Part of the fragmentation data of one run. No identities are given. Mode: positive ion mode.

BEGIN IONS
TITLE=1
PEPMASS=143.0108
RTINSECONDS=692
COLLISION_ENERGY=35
56.9430 92
60.0452 118
60.9584 95
72.9379 197
113.9639 475
118.9677 650
119.9879 285
120.0238 999
123.9265 119
131.9742 248
137.9980 224
END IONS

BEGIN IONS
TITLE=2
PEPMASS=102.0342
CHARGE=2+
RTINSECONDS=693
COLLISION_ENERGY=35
56.9655 999
58.5054 79
59.0611 249
60.9583 32
61.8662 28
67.5106 294
70.0133 174
74.0607 45
76.5158 161
79.0185 993
88.0237 693
90.5264 127
97.0289 53
99.5316 112
END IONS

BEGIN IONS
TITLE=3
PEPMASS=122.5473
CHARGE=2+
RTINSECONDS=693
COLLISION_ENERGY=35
70.5788 153
72.3445 158
75.2476 162
79.0187 204
82.0145 261
82.9519 182
83.7820 154
88.0238 271
100.0247 758
111.9079 157
113.0846 174
118.0352 271
143.1554 163
221.4640 999
END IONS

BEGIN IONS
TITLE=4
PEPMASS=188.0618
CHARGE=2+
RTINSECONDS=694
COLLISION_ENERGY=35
57.0706 863
88.0220 310
119.9755 183
123.9645 288
128.9511 145
146.0198 170
163.9401 267
174.0509 281
220.4148 166
220.4280 538
231.9950 854
250.0055 999
255.0108 409
273.0214 194
END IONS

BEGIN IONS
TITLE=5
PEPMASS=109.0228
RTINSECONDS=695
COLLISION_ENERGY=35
64.0750 73
67.0422 68
85.0074 253
86.0070 999
95.0121 150
97.0476 66
106.9878 59
END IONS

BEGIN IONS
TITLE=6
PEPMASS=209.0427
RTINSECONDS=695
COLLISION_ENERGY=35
57.0706 260
84.9603 999
102.9706 163
117.9601 41
120.9809 53
125.9864 156
137.0145 29
143.9968 197
146.0197 42
149.0597 61
162.0077 25
165.0460 49
167.0128 27
174.0509 65
END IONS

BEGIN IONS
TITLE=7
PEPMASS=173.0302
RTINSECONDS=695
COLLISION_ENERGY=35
90.9037 202
99.0037 40
107.9507 25
108.9141 25
122.0195 384
130.9664 67
131.9299 507
132.0037 177
145.0353 34
148.9771 149
149.9404 999
150.0142 987
167.9509 66
173.0302 88
END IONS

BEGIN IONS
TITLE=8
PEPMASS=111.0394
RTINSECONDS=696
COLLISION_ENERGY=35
72.9378 11
77.9994 72
87.0046 999
88.0047 88
96.0098 179
97.0100 69
END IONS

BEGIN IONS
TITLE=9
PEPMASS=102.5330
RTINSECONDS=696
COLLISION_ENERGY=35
56.9655 999
60.9584 23
70.0133 112
70.9871 13
72.0430 13
74.0607 30
79.0185 787
82.9282 14
88.0237 644
97.0288 45
END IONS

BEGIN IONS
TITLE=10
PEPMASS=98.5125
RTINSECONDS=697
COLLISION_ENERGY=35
56.9431 12
56.9656 999
END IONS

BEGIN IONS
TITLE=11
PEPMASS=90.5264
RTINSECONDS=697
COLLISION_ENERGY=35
72.0815 999
77.3400 545
80.8460 568
85.4211 525
END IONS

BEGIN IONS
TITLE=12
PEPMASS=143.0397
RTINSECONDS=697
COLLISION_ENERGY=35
54.0183 76
55.0601 76
56.9431 133
60.9408 85
60.9585 164
72.9378 177
101.0714 163
113.9639 441
118.9674 650
119.9878 236
120.0238 999
131.9743 165
137.9984 266
END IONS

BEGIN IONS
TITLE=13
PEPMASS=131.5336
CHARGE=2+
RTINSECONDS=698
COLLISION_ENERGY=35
89.9405 65
90.9036 108
97.0081 91
99.0037 414
117.4315 42
122.0195 999
145.0353 98
148.9771 67
150.0142 194
160.5424 44
163.4981 42
185.2244 41
219.7762 95
219.7897 250
END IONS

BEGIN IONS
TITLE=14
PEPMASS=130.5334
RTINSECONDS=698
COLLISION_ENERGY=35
52.0290 33
78.9977 80
79.0621 37
88.9531 101
97.0081 999
97.9349 34
106.9639 41
120.0238 371
END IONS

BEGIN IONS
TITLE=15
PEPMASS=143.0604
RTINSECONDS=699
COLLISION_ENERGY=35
60.9584 119
69.8953 74
89.0991 88
90.9482 91
113.9639 363
118.9675 792
119.9879 235
120.0237 999
131.9744 126
133.9959 75
137.9984 233
END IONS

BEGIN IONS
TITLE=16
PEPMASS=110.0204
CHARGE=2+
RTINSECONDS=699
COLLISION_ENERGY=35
77.9994 70
86.0069 59
86.5062 37
87.0046 999
89.5072 23
96.0098 189
98.5125 195
110.0204 16
111.9689 11
113.9640 236
131.9744 128
154.9903 19
END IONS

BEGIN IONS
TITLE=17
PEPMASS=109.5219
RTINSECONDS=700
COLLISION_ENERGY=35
67.0550 21
77.0017 23
77.9994 71
86.0069 251
87.0046 999
95.0120 47
96.0098 208
98.0139 20
END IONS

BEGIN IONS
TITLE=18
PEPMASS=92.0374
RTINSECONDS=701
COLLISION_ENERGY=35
52.0190 999
65.0268 121
86.0942 68
92.0375 107
END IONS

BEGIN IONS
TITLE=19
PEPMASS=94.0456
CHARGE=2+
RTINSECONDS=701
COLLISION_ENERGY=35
62.0245 35
71.0298 999
73.5325 14
80.0350 311
82.0144 11
82.5377 210
89.0402 10
91.5429 43
94.0455 33
100.0248 39
118.0352 18
END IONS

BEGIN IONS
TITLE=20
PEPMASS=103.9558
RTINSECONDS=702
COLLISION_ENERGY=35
56.9655 125
58.0659 999
58.9616 106
60.0452 129
60.9584 261
62.9298 934
80.0164 184
81.0149 223
90.0202 147
END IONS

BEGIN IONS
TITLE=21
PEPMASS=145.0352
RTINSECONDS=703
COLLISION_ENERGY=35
62.9298 68
103.9560 64
121.9664 999
122.0194 61
END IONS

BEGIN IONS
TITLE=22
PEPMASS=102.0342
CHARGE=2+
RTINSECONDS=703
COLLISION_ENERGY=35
56.9655 999
58.5054 106
59.0612 246
67.5106 309
70.0133 136
74.0606 42
76.5157 188
79.0185 986
88.0237 798
90.5265 101
97.0290 40
99.5316 101
153.1443 28
190.2616 32
END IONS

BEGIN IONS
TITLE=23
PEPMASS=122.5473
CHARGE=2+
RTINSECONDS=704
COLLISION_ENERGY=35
71.4233 114
72.8218 117
74.7036 111
88.6969 120
100.0248 642
118.0355 142
129.2987 119
132.6191 114
170.3431 127
174.5021 138
181.1583 125
191.2499 123
197.5145 125
220.3210 999
END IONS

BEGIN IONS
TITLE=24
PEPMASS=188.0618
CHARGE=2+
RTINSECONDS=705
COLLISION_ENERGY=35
57.0707 608
116.9520 639
118.9675 339
119.9754 999
126.9723 324
134.9623 379
140.9513 611
146.9351 577
163.9398 474
163.9648 388
164.9458 636
219.4578 505
231.9952 649
250.0057 627
END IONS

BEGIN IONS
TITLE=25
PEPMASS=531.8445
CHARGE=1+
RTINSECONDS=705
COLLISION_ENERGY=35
80.9483 999
159.1647 377
195.9226 349
208.7879 317
243.9746 366
304.9973 359
425.1937 495
425.2272 431
432.0448 361
END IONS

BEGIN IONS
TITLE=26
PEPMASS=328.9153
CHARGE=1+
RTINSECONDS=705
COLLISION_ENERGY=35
50.0627 97
60.9137 92
74.9316 161
80.9487 100
89.1089 111
145.9336 98
211.8496 111
217.0352 538
217.0485 999
240.8204 206
258.8306 167
288.0592 194
306.0694 142
END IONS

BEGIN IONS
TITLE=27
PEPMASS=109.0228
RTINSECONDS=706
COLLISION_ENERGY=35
77.0018 50
85.0074 368
86.0069 999
92.0015 25
94.0128 54
95.0121 181
104.0173 32
END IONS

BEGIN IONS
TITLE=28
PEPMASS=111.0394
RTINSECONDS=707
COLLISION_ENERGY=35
77.9994 55
87.0046 999
88.0047 70
96.0098 187
97.0099 56
99.0141 16
END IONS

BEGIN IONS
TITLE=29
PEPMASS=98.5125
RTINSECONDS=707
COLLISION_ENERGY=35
56.9656 999
74.9762 10
END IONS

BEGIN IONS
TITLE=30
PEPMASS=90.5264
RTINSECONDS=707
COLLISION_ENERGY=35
53.9451 853
55.8964 766
67.9388 899
72.0814 999
77.1093 937
END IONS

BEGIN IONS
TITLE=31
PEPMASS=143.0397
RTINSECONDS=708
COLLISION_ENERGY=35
59.9308 101
60.9583 120
72.9377 115
90.9481 100
96.0529 107
101.0713 165
113.9641 492
118.9675 790
119.9876 284
120.0237 999
131.9744 216
137.9981 158
END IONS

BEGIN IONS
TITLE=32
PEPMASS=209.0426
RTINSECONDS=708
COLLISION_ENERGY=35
57.0706 253
84.9603 999
102.9707 145
117.9598 54
120.9809 43
125.9864 197
135.9698 22
137.0146 46
143.9968 176
146.0197 40
149.0597 73
165.0459 66
167.0127 31
174.0511 80
END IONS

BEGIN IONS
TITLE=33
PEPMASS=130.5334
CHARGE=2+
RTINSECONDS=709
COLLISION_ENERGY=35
55.3058 41
74.5188 43
78.9976 135
82.1738 41
88.9531 124
97.0081 999
104.0727 45
108.6865 42
120.0239 410
143.0399 42
148.0188 150
166.6418 44
219.2006 381
245.3447 46
END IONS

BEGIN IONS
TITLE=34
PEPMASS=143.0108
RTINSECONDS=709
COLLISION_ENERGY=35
56.9431 107
72.9378 185
95.0497 156
97.0079 163
104.8660 106
113.9641 803
118.9676 999
119.9878 336
120.0238 904
131.9743 297
132.0840 130
132.1091 116
137.9982 277
END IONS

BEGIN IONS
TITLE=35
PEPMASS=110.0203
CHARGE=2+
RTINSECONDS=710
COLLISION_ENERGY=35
66.4915 14
77.9993 77
86.0069 74
86.5061 33
87.0046 999
89.5073 17
95.0121 12
96.0098 184
97.5148 12
98.5125 208
111.9687 18
113.9639 265
131.9743 128
154.9904 21
END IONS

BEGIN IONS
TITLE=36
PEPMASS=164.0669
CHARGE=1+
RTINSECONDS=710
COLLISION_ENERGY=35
80.9214 17
82.0144 180
100.0248 999
105.0339 96
113.9640 36
118.0352 437
122.0195 44
123.0406 165
131.9745 20
139.9857 15
141.0510 94
END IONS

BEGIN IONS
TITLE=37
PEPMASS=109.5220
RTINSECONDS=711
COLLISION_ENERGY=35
52.0365 13
67.0548 24
77.0017 17
77.9995 63
86.0069 259
87.0046 999
95.0122 51
96.0098 151
END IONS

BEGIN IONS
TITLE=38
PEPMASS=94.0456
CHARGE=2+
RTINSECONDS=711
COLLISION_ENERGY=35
62.0245 32
71.0298 999
71.5300 11
73.5324 13
80.0350 295
82.5377 225
91.5429 46
94.0456 20
100.0247 43
118.0352 23
END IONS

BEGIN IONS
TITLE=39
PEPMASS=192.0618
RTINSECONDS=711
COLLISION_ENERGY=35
59.0667 70
80.9484 188
100.0250 99
105.9632 174
110.0089 84
113.9639 104
119.0496 89
128.0194 999
133.0650 203
141.9592 119
146.0299 227
151.0354 180
158.9568 77
168.9406 84
END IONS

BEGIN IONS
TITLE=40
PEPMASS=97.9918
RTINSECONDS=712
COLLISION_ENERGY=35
55.0186 13
56.0502 25
56.9655 999
69.0707 10
79.0548 13
END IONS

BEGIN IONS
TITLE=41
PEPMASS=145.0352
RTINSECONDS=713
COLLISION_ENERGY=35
62.9298 70
103.9560 67
121.9663 999
122.0195 55
END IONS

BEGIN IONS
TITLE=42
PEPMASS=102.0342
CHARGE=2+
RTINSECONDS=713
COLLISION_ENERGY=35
56.9655 999
58.5053 121
59.0611 237
60.0452 35
67.5106 387
70.0133 155
74.0608 38
76.5158 230
79.0185 954
81.5211 31
88.0237 637
90.5263 103
97.0289 64
99.5316 95
END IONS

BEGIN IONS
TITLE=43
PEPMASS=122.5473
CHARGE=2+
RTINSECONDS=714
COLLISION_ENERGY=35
53.2522 129
55.9629 120
59.9875 118
61.9305 132
62.8124 122
63.2071 135
64.1090 133
80.9212 137
82.0143 220
100.0248 587
118.0350 218
220.0317 999
236.3225 125
END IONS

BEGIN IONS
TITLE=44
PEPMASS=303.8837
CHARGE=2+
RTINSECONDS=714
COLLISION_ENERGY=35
208.8832 496
219.3141 495
226.8935 999
231.8980 66
236.5317 65
238.8747 150
239.3788 97
243.8673 90
249.9093 79
251.8745 87
252.8723 340
280.8674 231
383.6063 66
425.2343 68
END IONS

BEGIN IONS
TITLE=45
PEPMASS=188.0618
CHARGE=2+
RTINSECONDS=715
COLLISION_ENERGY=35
55.9351 154
57.0706 867
88.0221 430
105.9350 177
123.9645 284
146.0201 188
163.9402 428
174.0517 166
181.9509 362
219.9711 961
231.9952 889
250.0057 999
255.0110 401
273.0218 250
END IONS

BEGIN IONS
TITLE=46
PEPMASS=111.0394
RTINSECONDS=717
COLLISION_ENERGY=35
77.9993 63
87.0046 999
88.0048 84
96.0098 179
97.0099 93
99.0141 25
106.0151 11
END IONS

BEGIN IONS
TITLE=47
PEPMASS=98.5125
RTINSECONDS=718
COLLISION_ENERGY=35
56.9656 999
END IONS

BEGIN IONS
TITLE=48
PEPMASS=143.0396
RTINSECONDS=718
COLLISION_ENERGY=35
60.9585 232
101.0716 157
113.9640 282
118.9677 949
119.9879 424
120.0238 999
127.0182 133
131.9742 273
135.8974 133
137.9984 432
END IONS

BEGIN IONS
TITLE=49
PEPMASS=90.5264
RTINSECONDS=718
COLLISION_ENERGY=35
53.2457 584
55.5051 628
61.6312 584
67.2353 486
72.0814 999
81.3493 537
END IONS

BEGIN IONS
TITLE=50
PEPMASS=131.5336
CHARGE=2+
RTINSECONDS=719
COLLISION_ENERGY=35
69.4353 58
70.4144 59
78.4090 59
97.0080 58
99.0037 368
107.9510 60
122.0194 999
123.7863 69
145.0353 75
148.9769 70
150.0143 147
218.2780 58
219.7900 384
254.4138 60
END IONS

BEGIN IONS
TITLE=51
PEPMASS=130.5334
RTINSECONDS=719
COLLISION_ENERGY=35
62.9542 62
66.0265 51
78.9977 126
88.9531 179
97.0081 999
120.0238 366
END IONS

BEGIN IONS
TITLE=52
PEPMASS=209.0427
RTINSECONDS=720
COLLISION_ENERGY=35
57.0706 232
84.9603 999
102.9706 177
117.9597 47
120.9809 43
125.9863 185
137.0146 34
143.9968 204
146.0198 22
149.0598 66
162.0076 23
165.0457 64
167.0131 26
174.0511 56
END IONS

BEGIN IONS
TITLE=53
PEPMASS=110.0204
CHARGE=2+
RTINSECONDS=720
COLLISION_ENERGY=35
77.9993 62
86.0070 55
86.5061 21
87.0046 999
89.5073 22
95.0122 17
96.0098 163
98.5125 215
110.0204 17
113.9640 229
131.9743 137
154.9902 18
219.0224 28
219.0361 21
END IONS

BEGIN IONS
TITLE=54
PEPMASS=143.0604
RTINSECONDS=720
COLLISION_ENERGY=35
60.9584 279
70.8950 130
72.9378 190
113.9637 322
118.9677 907
119.9881 183
120.0237 999
134.9130 141
137.9985 410
END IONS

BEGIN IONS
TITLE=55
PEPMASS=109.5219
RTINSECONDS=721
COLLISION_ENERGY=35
67.0549 30
76.0539 11
77.0016 13
77.9994 87
81.0705 15
86.0070 233
87.0046 999
95.0120 34
96.0099 115
99.0145 14
101.1029 15
105.0150 18
END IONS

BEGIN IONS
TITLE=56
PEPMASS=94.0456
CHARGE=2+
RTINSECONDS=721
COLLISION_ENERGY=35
50.5167 11
62.0245 38
71.0298 999
80.0350 339
82.0145 12
82.5377 247
91.5428 37
94.0456 23
100.0247 33
118.0353 14
END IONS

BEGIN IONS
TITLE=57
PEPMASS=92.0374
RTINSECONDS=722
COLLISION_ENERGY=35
52.0190 999
65.0393 89
92.0374 124
END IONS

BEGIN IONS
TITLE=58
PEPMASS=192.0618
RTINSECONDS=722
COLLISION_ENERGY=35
59.0421 68
79.9870 73
80.9484 110
99.9273 62
100.0248 91
105.9633 196
113.9641 128
119.0493 91
128.0195 999
130.1364 79
133.0651 161
146.0299 356
151.0352 95
162.8327 69
END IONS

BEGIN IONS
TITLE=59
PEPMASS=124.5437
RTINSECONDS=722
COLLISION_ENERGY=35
83.0609 538
101.0255 999
102.0222 462
119.0362 389
END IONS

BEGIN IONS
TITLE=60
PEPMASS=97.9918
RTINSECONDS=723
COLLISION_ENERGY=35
56.0502 31
56.9656 999
67.0550 12
69.0704 11
79.0549 12
97.9916 16
END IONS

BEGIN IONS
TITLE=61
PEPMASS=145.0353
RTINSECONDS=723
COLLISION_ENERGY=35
62.9298 61
103.9560 69
121.9664 999
122.0194 49
END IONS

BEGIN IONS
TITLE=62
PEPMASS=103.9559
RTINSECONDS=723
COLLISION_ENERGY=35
58.0659 999
60.9584 232
62.9298 613
77.9430 72
81.0149 150
90.0201 161
97.0080 104
END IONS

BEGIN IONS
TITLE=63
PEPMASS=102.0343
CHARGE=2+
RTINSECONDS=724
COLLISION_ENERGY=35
56.9655 999
58.5054 96
59.0612 333
60.0452 34
67.5106 273
70.0133 126
74.0607 64
76.5157 146
79.0185 981
82.5983 30
88.0237 816
90.5264 168
99.5316 87
118.6725 34
END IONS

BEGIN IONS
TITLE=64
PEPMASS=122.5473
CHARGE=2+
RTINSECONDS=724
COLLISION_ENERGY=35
79.7821 192
81.1626 217
82.0145 305
100.0250 999
105.5126 200
118.0353 248
133.1431 213
179.6892 190
207.1543 189
222.6509 874
222.6639 312
222.7258 213
223.6765 201
227.2132 200
END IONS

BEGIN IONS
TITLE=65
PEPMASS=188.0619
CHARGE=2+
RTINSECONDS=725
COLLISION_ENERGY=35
57.0706 595
88.0220 179
105.9351 130
123.9643 312
146.9804 145
163.9402 136
165.0457 165
174.0511 260
181.9506 159
221.4659 401
231.9950 999
250.0059 848
255.0108 235
273.0212 221
END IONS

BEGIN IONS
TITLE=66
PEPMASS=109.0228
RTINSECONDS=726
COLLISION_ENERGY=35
67.0550 199
85.0074 290
86.0070 999
94.0128 103
95.0122 229
END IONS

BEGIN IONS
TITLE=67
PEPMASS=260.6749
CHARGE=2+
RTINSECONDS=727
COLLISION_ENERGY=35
57.0706 137
71.0862 171
83.0861 148
85.1018 119
95.0859 189
97.1017 117
109.1015 152
131.0017 260
149.0122 999
167.0227 382
190.9530 98
213.9692 95
220.4238 190
220.4374 184
END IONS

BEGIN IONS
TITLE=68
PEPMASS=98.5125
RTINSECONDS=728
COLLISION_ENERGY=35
56.9656 999
74.9760 11
END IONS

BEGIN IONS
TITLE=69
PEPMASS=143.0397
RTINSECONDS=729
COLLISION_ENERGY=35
57.0070 135
60.9584 320
62.9848 120
76.0035 161
101.0715 239
113.9639 359
118.9676 779
119.9879 334
120.0239 999
137.9982 524
END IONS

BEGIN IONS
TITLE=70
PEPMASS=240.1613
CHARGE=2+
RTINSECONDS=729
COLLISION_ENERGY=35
53.2034 213
53.3307 218
57.1709 209
58.8349 229
87.2117 215
116.1220 245
149.0123 256
189.6709 207
216.7796 224
222.7076 999
244.8987 227
254.8003 239
288.6419 225
425.3408 270
END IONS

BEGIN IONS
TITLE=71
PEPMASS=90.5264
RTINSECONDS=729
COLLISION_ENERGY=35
50.4387 745
51.5931 728
64.3487 725
72.0814 999
73.7322 571
END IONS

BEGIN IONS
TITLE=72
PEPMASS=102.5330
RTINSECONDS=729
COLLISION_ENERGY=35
55.0343 16
56.9655 999
60.0645 17
60.9585 19
64.0201 19
70.0133 110
74.0607 43
79.0185 908
88.0237 793
97.0289 38
END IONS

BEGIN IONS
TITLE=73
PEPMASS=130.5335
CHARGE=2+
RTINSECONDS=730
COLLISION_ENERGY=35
55.3883 66
57.8003 54
59.7211 63
64.0284 55
78.9976 122
88.9532 161
97.0081 999
104.4438 79
120.0238 391
148.0184 134
153.1108 77
173.3606 55
211.0668 57
220.1321 369
END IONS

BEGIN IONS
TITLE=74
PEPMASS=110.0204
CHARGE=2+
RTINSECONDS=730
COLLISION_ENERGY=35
72.9377 11
77.9994 76
86.0070 62
86.5061 17
87.0046 999
89.5074 17
96.0098 151
98.5125 183
110.0205 19
111.9688 15
113.9640 228
131.9744 112
154.9902 26
219.0237 53
END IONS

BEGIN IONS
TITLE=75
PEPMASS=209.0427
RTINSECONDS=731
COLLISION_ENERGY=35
57.0706 192
84.9603 999
102.9706 129
117.9598 24
120.9810 37
125.9864 175
137.0148 21
143.9968 205
146.0198 27
149.0596 61
162.0075 36
165.0458 50
167.0129 33
174.0511 51
END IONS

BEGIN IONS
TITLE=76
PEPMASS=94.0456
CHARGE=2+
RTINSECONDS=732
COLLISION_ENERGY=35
62.0245 34
71.0298 999
80.0350 310
82.0143 10
82.5377 235
91.5428 46
94.0455 34
100.0248 35
118.0352 16
END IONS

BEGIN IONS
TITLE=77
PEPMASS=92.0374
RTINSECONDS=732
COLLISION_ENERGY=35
52.0190 999
65.0268 135
65.0393 68
66.0425 72
92.0373 94
END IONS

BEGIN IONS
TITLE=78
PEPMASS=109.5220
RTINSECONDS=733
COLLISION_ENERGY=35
67.0550 28
75.9799 18
77.0019 18
77.9994 106
81.0705 25
86.0069 281
87.0046 999
95.0123 20
96.0099 134
98.0140 25
END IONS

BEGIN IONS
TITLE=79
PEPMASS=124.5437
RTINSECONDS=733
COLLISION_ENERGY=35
83.0609 362
100.0247 270
101.0255 999
102.0222 411
119.0358 562
END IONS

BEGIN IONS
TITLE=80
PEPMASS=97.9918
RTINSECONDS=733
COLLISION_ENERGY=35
56.0502 21
56.9655 999
79.0548 10
97.9918 14
END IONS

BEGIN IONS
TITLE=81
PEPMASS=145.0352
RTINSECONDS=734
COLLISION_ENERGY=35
62.9298 65
103.9560 67
121.9663 999
122.0194 48
END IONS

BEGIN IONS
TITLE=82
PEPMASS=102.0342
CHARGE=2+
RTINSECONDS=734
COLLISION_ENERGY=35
56.9655 999
58.5054 99
59.0611 315
67.5106 328
70.0133 117
74.0607 72
76.5158 154
79.0185 953
85.0289 33
88.0237 711
90.5264 146
96.1087 30
97.0291 59
99.5316 114
END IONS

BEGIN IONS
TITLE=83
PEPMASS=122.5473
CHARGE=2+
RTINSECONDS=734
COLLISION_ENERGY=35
51.5400 162
59.2308 152
70.5683 147
82.0144 150
100.0247 578
111.6813 140
118.0355 226
132.2177 142
168.1727 187
178.9933 140
181.8260 153
195.1004 169
219.2796 230
219.2925 999
END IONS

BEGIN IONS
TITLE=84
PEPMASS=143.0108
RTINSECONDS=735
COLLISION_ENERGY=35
56.9429 173
81.8736 154
102.9488 165
108.9585 151
112.8430 181
113.9641 560
118.9677 739
119.9880 566
120.0236 999
131.9742 168
137.9983 277
END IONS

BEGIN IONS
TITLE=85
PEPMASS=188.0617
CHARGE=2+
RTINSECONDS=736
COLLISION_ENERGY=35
57.0706 934
88.0221 268
105.9350 198
123.9646 256
137.0145 219
163.9400 268
174.0509 155
181.9508 195
222.6561 403
222.6671 186
231.9951 999
250.0055 947
255.0120 249
273.0210 197
END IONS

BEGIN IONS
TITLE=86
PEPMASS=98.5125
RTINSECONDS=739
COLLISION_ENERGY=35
54.0837 10
56.9655 999
END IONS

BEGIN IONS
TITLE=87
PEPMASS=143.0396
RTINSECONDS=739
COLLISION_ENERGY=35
79.9498 128
93.8841 119
101.0712 174
113.9638 538
118.9675 619
119.9877 279
120.0238 999
137.0025 148
137.9985 189
END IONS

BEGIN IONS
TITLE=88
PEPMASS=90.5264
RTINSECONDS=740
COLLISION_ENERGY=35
60.9150 632
61.3050 696
62.1045 767
67.8525 725
72.0814 999
73.3425 650
78.6158 726
79.8668 711
87.8179 755
END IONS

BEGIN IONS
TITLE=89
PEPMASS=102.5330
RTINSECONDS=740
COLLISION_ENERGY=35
56.9655 999
58.0660 17
60.0814 14
70.0132 105
74.0607 46
79.0185 997
83.0033 16
88.0237 731
97.0291 31
END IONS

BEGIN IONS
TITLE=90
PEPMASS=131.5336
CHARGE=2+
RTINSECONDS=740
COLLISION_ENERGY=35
61.6028 57
86.4673 55
90.9039 77
92.8777 56
95.8382 59
99.0037 322
115.1980 55
122.0195 999
145.0357 66
150.0143 149
153.0596 53
191.8845 54
217.9649 616
246.9201 59
END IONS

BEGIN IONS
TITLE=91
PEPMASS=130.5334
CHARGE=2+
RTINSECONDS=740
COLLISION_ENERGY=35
52.8605 66
65.8180 66
78.9977 111
88.9531 237
88.9810 63
95.3082 67
97.0080 999
102.3575 63
103.2588 64
120.0239 375
157.2958 71
190.4968 66
222.6515 245
222.6637 134
END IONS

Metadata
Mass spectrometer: Thermo Q Exactive HF hybrid Orbitrap
This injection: run type: pooled QC; material: Phytoplankton
Study: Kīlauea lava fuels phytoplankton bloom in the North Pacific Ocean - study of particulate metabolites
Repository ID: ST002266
